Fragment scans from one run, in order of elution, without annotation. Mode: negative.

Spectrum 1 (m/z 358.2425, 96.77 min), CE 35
n;M/Z;Rel. Int.
1;147.970;24
2;310.292;100
3;339.275;10
4;340.338;6

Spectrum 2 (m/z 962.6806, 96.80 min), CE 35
n;M/Z;Rel. Int.
1;377.182;15
2;535.397;92
3;679.580;17
4;701.673;57
5;730.159;22
6;833.089;20
7;874.780;94
8;875.756;100
9;905.329;58
10;918.962;50
11;919.717;78
12;931.446;59
13;945.659;76

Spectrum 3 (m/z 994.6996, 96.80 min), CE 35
n;M/Z;Rel. Int.
1;958.629;54
2;959.615;100
3;960.719;33

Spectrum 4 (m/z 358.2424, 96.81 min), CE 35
n;M/Z;Rel. Int.
1;147.957;23
2;266.285;13
3;310.284;100
4;339.269;12
5;340.243;7

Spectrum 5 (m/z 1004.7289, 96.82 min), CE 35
n;M/Z;Rel. Int.
1;646.755;9
2;774.095;7
3;789.492;5
4;903.950;11
5;916.403;7
6;968.574;100
7;970.104;14
8;970.792;62
9;986.146;5

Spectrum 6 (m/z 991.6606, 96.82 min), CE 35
n;M/Z;Rel. Int.
1;323.209;16
2;379.362;12
3;406.269;18
4;516.894;5
5;531.614;20
6;660.457;5
7;666.876;16
8;692.706;11
9;707.338;15
10;749.334;8
11;760.609;6
12;846.508;16
13;917.491;10
14;923.546;6
15;930.149;17
16;932.494;6
17;945.193;100
18;945.960;5
19;955.463;14
20;956.102;11
21;959.669;4
22;971.890;34

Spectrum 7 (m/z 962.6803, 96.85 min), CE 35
n;M/Z;Rel. Int.
1;575.301;83
2;596.147;33
3;631.440;83
4;640.144;37
5;691.952;100
6;793.887;81
7;871.175;30
8;878.265;63
9;901.862;52
10;902.488;75
11;903.827;39
12;918.812;26

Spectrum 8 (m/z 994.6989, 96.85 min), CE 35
n;M/Z;Rel. Int.
1;958.639;55
2;959.621;100
3;960.723;31

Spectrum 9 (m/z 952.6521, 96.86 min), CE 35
n;M/Z;Rel. Int.
1;916.585;100
2;917.592;47

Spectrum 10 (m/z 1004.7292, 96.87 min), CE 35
n;M/Z;Rel. Int.
1;645.037;5
2;949.094;8
3;968.668;100
4;970.553;61
5;985.967;22
6;987.074;7

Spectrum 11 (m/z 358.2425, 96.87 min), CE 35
n;M/Z;Rel. Int.
1;148.017;24
2;310.262;100
3;339.263;14
4;340.313;5
5;341.380;5

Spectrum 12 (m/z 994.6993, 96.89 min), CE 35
n;M/Z;Rel. Int.
1;958.669;100

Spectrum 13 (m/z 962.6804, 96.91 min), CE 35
n;M/Z;Rel. Int.
1;312.346;16
2;419.466;28
3;455.376;10
4;579.193;16
5;589.689;14
6;633.615;100
7;783.800;26
8;843.411;16
9;845.372;14
10;927.643;43
11;945.763;25

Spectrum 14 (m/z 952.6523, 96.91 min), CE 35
n;M/Z;Rel. Int.
1;916.604;100
2;917.646;81

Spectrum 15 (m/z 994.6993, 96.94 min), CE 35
n;M/Z;Rel. Int.
1;958.594;100

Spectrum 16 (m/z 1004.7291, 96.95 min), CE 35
n;M/Z;Rel. Int.
1;968.651;24
2;969.523;100

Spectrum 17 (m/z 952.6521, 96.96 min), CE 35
n;M/Z;Rel. Int.
1;916.591;100
2;917.591;73

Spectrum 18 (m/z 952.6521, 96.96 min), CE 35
n;M/Z;Rel. Int.
1;916.588;97
2;917.612;100
3;918.593;48

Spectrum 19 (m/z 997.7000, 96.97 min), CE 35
n;M/Z;Rel. Int.
1;958.610;100
2;959.603;64
3;960.649;64
4;961.695;22

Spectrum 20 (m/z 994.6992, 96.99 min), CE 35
n;M/Z;Rel. Int.
1;958.654;100

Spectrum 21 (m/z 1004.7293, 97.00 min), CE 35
n;M/Z;Rel. Int.
1;969.508;100

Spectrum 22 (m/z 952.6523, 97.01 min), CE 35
n;M/Z;Rel. Int.
1;916.605;76
2;917.581;100
3;918.587;35

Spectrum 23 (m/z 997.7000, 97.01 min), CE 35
n;M/Z;Rel. Int.
1;958.565;100
2;959.647;88
3;960.621;80
4;961.670;18

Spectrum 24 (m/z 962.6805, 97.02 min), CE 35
n;M/Z;Rel. Int.
1;354.235;100
2;472.565;47
3;498.859;73
4;563.420;58
5;835.539;94
6;862.162;55
7;887.189;65
8;918.609;89

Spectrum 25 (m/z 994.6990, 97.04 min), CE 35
n;M/Z;Rel. Int.
1;958.657;100
2;959.584;46

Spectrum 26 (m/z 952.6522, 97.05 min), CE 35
n;M/Z;Rel. Int.
1;916.600;70
2;917.578;100
3;918.590;39

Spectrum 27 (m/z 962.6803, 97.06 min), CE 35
n;M/Z;Rel. Int.
1;437.435;32
2;454.283;65
3;636.413;68
4;668.867;40
5;806.794;100
6;928.879;73

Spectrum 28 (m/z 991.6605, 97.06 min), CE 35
n;M/Z;Rel. Int.
1;422.438;6
2;599.696;5
3;661.070;16
4;666.828;23
5;689.240;17
6;697.192;8
7;923.569;15
8;939.953;10
9;944.171;18
10;945.523;100

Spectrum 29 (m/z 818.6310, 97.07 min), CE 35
n;M/Z;Rel. Int.
1;367.334;5
2;620.777;19
3;772.739;5
4;782.553;100

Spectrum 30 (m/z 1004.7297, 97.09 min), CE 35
n;M/Z;Rel. Int.
1;472.496;4
2;644.735;5
3;788.590;7
4;806.790;5
5;968.550;100

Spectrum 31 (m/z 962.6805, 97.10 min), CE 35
n;M/Z;Rel. Int.
1;325.147;66
2;451.534;47
3;632.546;33
4;635.900;13
5;637.433;27
6;665.693;13
7;681.390;8
8;744.926;15
9;747.319;21
10;781.932;100
11;799.662;80
12;800.522;29
13;804.115;63
14;830.477;15
15;842.586;11
16;856.125;16
17;864.737;28
18;909.392;50
19;916.095;18
20;918.340;26
21;944.726;40

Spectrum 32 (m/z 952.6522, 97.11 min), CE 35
n;M/Z;Rel. Int.
1;916.571;100

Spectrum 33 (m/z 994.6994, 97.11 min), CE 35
n;M/Z;Rel. Int.
1;958.616;100
2;959.595;40

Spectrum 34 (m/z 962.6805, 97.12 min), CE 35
n;M/Z;Rel. Int.
1;311.304;32
2;321.189;57
3;625.088;16
4;628.604;21
5;666.661;33
6;784.786;25
7;849.073;56
8;910.972;79
9;928.525;100

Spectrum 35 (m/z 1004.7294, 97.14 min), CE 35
n;M/Z;Rel. Int.
1;968.678;100

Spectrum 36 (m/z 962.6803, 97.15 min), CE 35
n;M/Z;Rel. Int.
1;436.668;29
2;464.510;30
3;567.224;19
4;589.609;46
5;635.054;57
6;635.680;52
7;637.023;28
8;708.118;28
9;781.559;52
10;799.476;100
11;800.873;15
12;841.830;12
13;902.637;12
14;916.465;19
15;917.877;11
16;926.857;49
17;943.794;18

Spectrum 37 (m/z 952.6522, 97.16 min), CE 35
n;M/Z;Rel. Int.
1;916.568;100

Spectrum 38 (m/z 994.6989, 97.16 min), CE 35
n;M/Z;Rel. Int.
1;958.609;100
2;959.578;43

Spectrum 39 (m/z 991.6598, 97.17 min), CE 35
n;M/Z;Rel. Int.
1;309.136;12
2;518.846;11
3;663.194;33
4;677.954;55
5;766.421;10
6;828.448;23
7;845.639;7
8;903.288;18
9;945.312;100
10;945.914;16

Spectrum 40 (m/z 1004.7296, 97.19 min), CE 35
n;M/Z;Rel. Int.
1;806.614;4
2;968.706;100

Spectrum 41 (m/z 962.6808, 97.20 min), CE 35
n;M/Z;Rel. Int.
1;323.302;39
2;339.287;100
3;638.073;43
4;638.841;16
5;678.693;41
6;782.614;92
7;800.066;53
8;820.127;55
9;836.480;20
10;906.541;26
11;918.442;49
12;919.667;34
13;926.707;50
14;930.246;33
15;944.001;94
16;944.889;28
17;947.206;17

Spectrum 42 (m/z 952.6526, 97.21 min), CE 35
n;M/Z;Rel. Int.
1;916.578;100

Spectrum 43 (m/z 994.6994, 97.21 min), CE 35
n;M/Z;Rel. Int.
1;958.727;55
2;959.626;100
3;960.702;27

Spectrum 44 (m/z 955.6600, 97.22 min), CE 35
n;M/Z;Rel. Int.
1;755.063;4
2;916.572;100
3;917.614;88
4;918.543;63
5;919.572;18

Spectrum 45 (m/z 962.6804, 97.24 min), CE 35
n;M/Z;Rel. Int.
1;351.820;22
2;373.174;15
3;379.326;19
4;679.179;46
5;692.734;29
6;800.254;47
7;801.968;51
8;828.721;20
9;843.835;27
10;875.538;20
11;913.058;31
12;916.187;23
13;945.762;100

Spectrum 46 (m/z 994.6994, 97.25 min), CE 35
n;M/Z;Rel. Int.
1;958.657;50
2;959.625;100
3;960.732;25

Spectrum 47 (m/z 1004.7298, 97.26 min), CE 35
n;M/Z;Rel. Int.
1;474.368;5
2;544.220;13
3;790.751;9
4;794.177;6
5;806.655;8
6;880.537;5
7;916.296;11
8;938.032;7
9;968.656;100
10;969.550;11
11;970.524;86
12;986.275;9

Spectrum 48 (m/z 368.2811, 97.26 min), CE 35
n;M/Z;Rel. Int.
1;104.005;6
2;112.854;7
3;231.122;6
4;275.100;7
5;281.341;100
6;295.045;11
7;299.263;28
8;300.288;46
9;311.053;4
10;313.379;6
11;322.195;7
12;323.231;35
13;324.275;33
14;332.291;9
15;350.194;75
16;351.042;4
17;354.187;6

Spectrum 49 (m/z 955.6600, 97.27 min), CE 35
n;M/Z;Rel. Int.
1;916.610;65
2;917.633;100
3;918.640;52
4;919.682;20

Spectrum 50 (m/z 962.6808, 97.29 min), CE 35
n;M/Z;Rel. Int.
1;643.638;63
2;789.856;63
3;919.577;100
4;927.256;36
5;945.777;18

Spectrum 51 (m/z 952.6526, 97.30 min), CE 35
n;M/Z;Rel. Int.
1;916.586;100
2;917.602;40

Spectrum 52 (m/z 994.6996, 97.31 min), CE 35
n;M/Z;Rel. Int.
1;958.614;52
2;959.620;100
3;960.573;36

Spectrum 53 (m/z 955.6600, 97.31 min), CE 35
n;M/Z;Rel. Int.
1;916.568;100
2;917.605;91
3;918.604;60
4;919.669;23

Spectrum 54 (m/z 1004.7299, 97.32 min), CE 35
n;M/Z;Rel. Int.
1;807.701;5
2;916.459;4
3;962.343;17
4;968.660;100
5;969.659;15
6;970.735;68
7;986.003;5
8;987.224;5
9;988.147;4

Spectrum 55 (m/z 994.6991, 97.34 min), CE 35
n;M/Z;Rel. Int.
1;958.594;100

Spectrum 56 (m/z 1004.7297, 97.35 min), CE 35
n;M/Z;Rel. Int.
1;894.462;5
2;968.504;26
3;969.591;100

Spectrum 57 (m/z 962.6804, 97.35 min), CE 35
n;M/Z;Rel. Int.
1;338.116;38
2;466.443;100
3;480.506;55
4;529.340;14
5;627.466;56
6;636.608;16
7;719.057;33
8;720.087;37
9;756.659;86
10;761.584;24
11;781.701;19
12;867.598;30
13;892.830;16
14;945.429;77

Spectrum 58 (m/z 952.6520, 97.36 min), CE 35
n;M/Z;Rel. Int.
1;916.628;100
2;917.658;37

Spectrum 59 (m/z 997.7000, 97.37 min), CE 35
n;M/Z;Rel. Int.
1;796.958;6
2;958.638;100
3;959.696;70
4;960.652;64
5;961.614;14

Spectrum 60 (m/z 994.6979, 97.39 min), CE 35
n;M/Z;Rel. Int.
1;958.561;100

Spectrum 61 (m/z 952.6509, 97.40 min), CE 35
n;M/Z;Rel. Int.
1;916.609;100
2;917.694;52

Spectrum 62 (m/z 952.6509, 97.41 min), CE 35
n;M/Z;Rel. Int.
1;916.640;55
2;917.594;100
3;918.697;25

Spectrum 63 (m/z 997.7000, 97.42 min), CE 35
n;M/Z;Rel. Int.
1;958.609;100
2;959.630;81
3;960.615;73
4;961.645;14

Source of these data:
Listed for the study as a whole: food metagenome, blank sample
Acquired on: LTQ-FT (Thermo Fisher Scientific)
This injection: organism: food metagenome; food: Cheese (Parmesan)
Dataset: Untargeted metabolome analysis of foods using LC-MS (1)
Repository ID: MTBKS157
